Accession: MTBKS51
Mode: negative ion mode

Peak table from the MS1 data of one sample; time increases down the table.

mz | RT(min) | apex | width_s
318.739 | 15.29 | 1.2e1 | 5
101.931 | 15.30 | 2.8e1 | 9
125.926 | 15.30 | 2.7e1 | 9
208.830 | 15.31 | 3.2e1 | 6
507.377 | 15.31 | 1.8e1 | 3
118.897 | 15.31 | 1.2e1 | 6
641.428 | 15.31 | 2.6e1 | 5
670.496 | 15.32 | 3.1e1 | 7
197.804 | 15.32 | 2.8e1 | 5
466.354 | 15.32 | 1.5e1 | 6
199.848 | 15.33 | 5.5e1 | 4
306.744 | 15.33 | 1.6e1 | 4
135.895 | 15.33 | 1.3e1 | 7
425.273 | 15.34 | 2.4e1 | 6
138.884 | 15.34 | 1.2e1 | 4
199.851 | 15.35 | 6.6e1 | 15
170.830 | 15.35 | 5.8e1 | 4
325.185 | 15.35 | 4.5e1 | 16
712.507 | 15.35 | 1.5e1 | 5
263.165 | 15.36 | 5.9e1 | 25
888.692 | 15.36 | 3.6e1 | 12
114.935 | 15.36 | 2.9e1 | 10
199.803 | 15.36 | 1.6e1 | 9
695.543 | 15.36 | 1.3e1 | 7
492.103 | 15.36 | 3.2e1 | 9
457.322 | 15.37 | 4.3e1 | 7
465.324 | 15.37 | 4.1e1 | 5
136.888 | 15.37 | 4.1e1 | 5
208.824 | 15.37 | 3.5e1 | 11
457.314 | 15.38 | 4.7e1 | 5
479.365 | 15.38 | 3.9e1 | 4
572.435 | 15.38 | 2.7e1 | 5
421.233 | 15.38 | 1.3e1 | 4
1064.818 | 15.38 | 1.1e1 | 3
263.162 | 15.39 | 6.3e1 | 8
197.860 | 15.39 | 1.6e1 | 7
294.180 | 15.40 | 1.3e1 | 4
367.231 | 15.41 | 2.1e1 | 6
741.472 | 15.41 | 1.3e1 | 4
713.186 | 15.42 | 2.3e1 | 4
917.667 | 15.42 | 1.4e1 | 4
1064.800 | 15.43 | 1.9e1 | 4
102.931 | 15.43 | 1.1e1 | 6
997.786 | 15.43 | 8.1e0 | 4
395.258 | 15.44 | 4.9e1 | 6
572.422 | 15.44 | 2.5e1 | 4
117.927 | 15.45 | 6.6e1 | 34
113.924 | 15.45 | 2.4e1 | 4
699.483 | 15.45 | 2.3e1 | 4
493.109 | 15.45 | 2.1e1 | 8
480.367 | 15.45 | 1.9e1 | 3
201.855 | 15.45 | 1.9e1 | 6
264.161 | 15.45 | 1.3e1 | 5
136.893 | 15.46 | 3.6e1 | 10
114.933 | 15.46 | 2.2e1 | 5
496.094 | 15.46 | 1.8e1 | 5
174.865 | 15.46 | 1.4e1 | 4
790.561 | 15.46 | 1.1e1 | 3
479.371 | 15.47 | 4.3e1 | 6
118.931 | 15.47 | 1.6e1 | 4
494.108 | 15.47 | 4.7e1 | 5
216.852 | 15.47 | 3.0e1 | 6
241.795 | 15.47 | 1.4e1 | 6
421.233 | 15.47 | 1.4e1 | 5
135.896 | 15.47 | 1.1e1 | 7
483.333 | 15.48 | 3.6e1 | 10
569.390 | 15.48 | 2.7e1 | 4
234.814 | 15.50 | 2.2e1 | 6
263.164 | 15.51 | 6.6e1 | 18
683.495 | 15.51 | 6.3e1 | 9
697.491 | 15.52 | 4.5e1 | 6
197.805 | 15.52 | 3.8e1 | 7
496.104 | 15.52 | 2.4e1 | 3
199.808 | 15.52 | 2.0e1 | 4
572.431 | 15.52 | 2.0e1 | 4
714.186 | 15.52 | 1.2e1 | 4
294.182 | 15.52 | 1.0e1 | 6
183.860 | 15.53 | 1.1e1 | 8
681.465 | 15.53 | 9.1e0 | 6
683.515 | 15.55 | 5.1e1 | 4
685.501 | 15.55 | 4.0e1 | 4
118.898 | 15.55 | 1.5e1 | 3
684.493 | 15.56 | 3.2e1 | 4
904.680 | 15.56 | 2.4e1 | 3
208.826 | 15.57 | 2.7e1 | 4
199.803 | 15.57 | 2.0e1 | 3
902.679 | 15.58 | 5.9e1 | 6
467.319 | 15.58 | 2.9e1 | 5
264.165 | 15.58 | 1.7e1 | 4
453.340 | 15.58 | 1.6e1 | 4
308.741 | 15.58 | 1.5e1 | 4
293.178 | 15.59 | 5.8e1 | 25
629.448 | 15.59 | 2.9e1 | 5
321.219 | 15.59 | 1.4e1 | 6
701.516 | 15.59 | 1.3e1 | 4
199.848 | 15.60 | 7.1e1 | 10
162.840 | 15.60 | 3.8e1 | 12
749.510 | 15.60 | 1.0e1 | 3
507.386 | 15.61 | 1.4e1 | 6
482.324 | 15.61 | 1.4e1 | 3
144.920 | 15.62 | 2.7e1 | 9
172.835 | 15.62 | 2.7e1 | 6
284.794 | 15.62 | 8.1e0 | 4
887.682 | 15.63 | 7.3e1 | 24
485.281 | 15.63 | 5.1e1 | 7
234.823 | 15.63 | 2.0e1 | 6
184.865 | 15.63 | 1.4e1 | 6
549.457 | 15.64 | 8.1e0 | 4
136.895 | 15.64 | 3.8e1 | 3
114.933 | 15.64 | 2.7e1 | 3
925.203 | 15.64 | 1.6e1 | 4
381.277 | 15.65 | 7.4e1 | 7
713.180 | 15.65 | 2.1e1 | 6
789.557 | 15.65 | 1.6e1 | 3
321.214 | 15.65 | 1.5e1 | 6
425.275 | 15.66 | 3.0e1 | 4
904.679 | 15.66 | 2.5e1 | 4
628.430 | 15.67 | 4.8e1 | 8
1064.803 | 15.67 | 2.3e1 | 11
925.235 | 15.67 | 2.3e1 | 5
713.162 | 15.67 | 2.2e1 | 6
201.856 | 15.67 | 2.0e1 | 8
926.225 | 15.67 | 1.8e1 | 9
466.342 | 15.67 | 1.8e1 | 4
1133.833 | 15.67 | 1.7e1 | 6
218.823 | 15.67 | 1.5e1 | 4
832.628 | 15.68 | 1.9e1 | 4
481.342 | 15.69 | 4.8e1 | 3
125.876 | 15.69 | 1.6e1 | 4
467.320 | 15.69 | 3.5e1 | 3
482.333 | 15.69 | 1.8e1 | 7
132.868 | 15.69 | 9.6e0 | 6
903.680 | 15.71 | 6.0e1 | 19
216.855 | 15.71 | 3.1e1 | 7
241.799 | 15.71 | 1.2e1 | 4
339.192 | 15.71 | 1.1e1 | 6
492.108 | 15.72 | 6.3e1 | 17
160.842 | 15.72 | 4.9e1 | 12
473.309 | 15.73 | 1.4e1 | 5
888.679 | 15.74 | 4.6e1 | 12
669.489 | 15.74 | 4.2e1 | 5
406.268 | 15.74 | 3.2e1 | 29
200.855 | 15.75 | 5.9e1 | 29
136.894 | 15.75 | 4.3e1 | 4
481.331 | 15.75 | 4.2e1 | 3
699.506 | 15.75 | 3.1e1 | 4
208.822 | 15.75 | 2.4e1 | 6
184.861 | 15.75 | 1.2e1 | 3
810.377 | 15.75 | 1.3e1 | 5
998.782 | 15.75 | 1.1e1 | 4
219.842 | 15.76 | 2.9e1 | 5
127.872 | 15.76 | 1.4e1 | 16
264.166 | 15.76 | 1.2e1 | 4
517.105 | 15.76 | 8.1e0 | 5
655.488 | 15.77 | 2.8e1 | 5
118.924 | 15.77 | 1.8e1 | 5
667.496 | 15.78 | 1.9e1 | 4
889.679 | 15.79 | 2.4e1 | 10
243.791 | 15.79 | 1.6e1 | 11
904.674 | 15.80 | 3.7e1 | 7
496.098 | 15.80 | 3.5e1 | 10
114.934 | 15.80 | 2.6e1 | 3
831.642 | 15.80 | 1.7e1 | 6
465.328 | 15.80 | 5.7e1 | 5
509.325 | 15.80 | 3.6e1 | 4
1063.790 | 15.80 | 2.0e1 | 3
135.896 | 15.80 | 1.3e1 | 7
356.157 | 15.81 | 2.2e1 | 5
671.496 | 15.81 | 1.9e1 | 5
803.556 | 15.81 | 1.1e1 | 4
442.166 | 15.82 | 2.0e1 | 4
168.839 | 15.82 | 1.5e1 | 6
1117.837 | 15.82 | 1.0e1 | 5
117.925 | 15.83 | 6.3e1 | 32
234.818 | 15.83 | 2.6e1 | 5
184.859 | 15.83 | 1.1e1 | 2
151.879 | 15.83 | 9.1e0 | 6
355.159 | 15.84 | 5.1e1 | 6
451.333 | 15.84 | 4.9e1 | 7
685.517 | 15.84 | 4.1e1 | 5
711.508 | 15.84 | 3.1e1 | 4
670.507 | 15.84 | 2.3e1 | 6
1008.557 | 15.84 | 7.1e0 | 6
845.608 | 15.85 | 3.5e1 | 8
495.109 | 15.85 | 2.8e1 | 5
493.108 | 15.85 | 2.5e1 | 4
114.931 | 15.85 | 2.3e1 | 5
172.830 | 15.85 | 2.0e1 | 4
118.931 | 15.85 | 2.0e1 | 3
789.536 | 15.85 | 1.8e1 | 5
132.866 | 15.85 | 1.4e1 | 4
299.265 | 15.85 | 8.1e0 | 5
409.275 | 15.86 | 6.3e1 | 6
101.932 | 15.86 | 2.7e1 | 11
831.606 | 15.86 | 2.1e1 | 7
703.501 | 15.86 | 1.6e1 | 3
123.900 | 15.86 | 1.2e1 | 7
218.819 | 15.86 | 1.6e1 | 3
125.875 | 15.86 | 1.2e1 | 5
294.177 | 15.86 | 1.0e1 | 6
